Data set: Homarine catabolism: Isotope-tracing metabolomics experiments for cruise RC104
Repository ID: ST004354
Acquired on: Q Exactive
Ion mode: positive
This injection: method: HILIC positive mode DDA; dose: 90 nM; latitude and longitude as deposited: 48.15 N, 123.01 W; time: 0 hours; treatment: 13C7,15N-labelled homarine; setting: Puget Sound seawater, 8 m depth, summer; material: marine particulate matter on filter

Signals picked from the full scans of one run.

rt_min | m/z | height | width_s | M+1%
3.84 | 233.1858 | 4.5e4 | 31 | 15
3.86 | 111.0443 | 4.8e4 | 28 | -
3.86 | 205.1069 | 1.2e4 | 34 | -
3.86 | 253.1122 | 7.6e3 | 37 | -
3.89 | 223.1175 | 2.2e4 | 28 | -
3.89 | 227.1388 | 1.6e4 | 44 | -
3.89 | 340.3481 | 6.7e3 | 15 | -
3.94 | 190.1548 | 1.1e4 | 22 | -
3.94 | 193.0083 | 8.0e3 | 20 | -
3.94 | 135.0804 | 6.8e3 | 25 | -
3.96 | 83.0560 | 1.0e4 | 19 | -
4.01 | 230.1385 | 4.6e4 | 39 | -
4.01 | 189.1232 | 2.6e4 | 48 | -
4.04 | 212.1280 | 1.9e4 | 29 | -
4.06 | 84.0579 | 2.5e4 | 72 | -
4.06 | 161.1284 | 8.3e3 | 40 | -
4.08 | 156.9541 | 1.0e4 | 20 | -
4.11 | 246.1698 | 8.9e3 | 105 | -
4.11 | 275.1962 | 8.7e3 | 41 | -
4.13 | 417.3067 | 1.7e4 | 32 | -
4.16 | 168.0688 | 7.2e3 | 131 | -
4.16 | 144.1018 | 7.1e3 | 57 | -
4.16 | 231.1419 | 7.0e3 | 28 | -
4.18 | 176.0916 | 1.3e4 | 32 | -
4.20 | 170.1287 | 7.6e3 | 160 | -
4.25 | 246.0541 | 1.8e4 | 26 | -
4.25 | 446.0723 | 1.3e4 | 46 | -
4.28 | 213.0943 | 8.6e3 | 22 | -
4.30 | 215.0865 | 9.6e3 | 76 | -
4.33 | 202.2164 | 8.6e3 | 65 | -
4.35 | 155.0675 | 1.6e4 | 24 | -
4.35 | 121.0887 | 7.0e3 | 120 | -
4.38 | 217.1585 | 8.5e3 | 296 | -
4.43 | 219.1337 | 1.5e4 | 71 | -
4.43 | 194.0672 | 1.4e4 | 31 | -
4.43 | 214.0643 | 7.5e3 | 41 | -
4.45 | 83.0560 | 1.1e4 | 25 | -
4.45 | 190.0498 | 8.8e3 | 293 | -
4.45 | 212.0326 | 7.8e3 | 159 | -
4.48 | 276.1075 | 9.0e3 | 55 | -
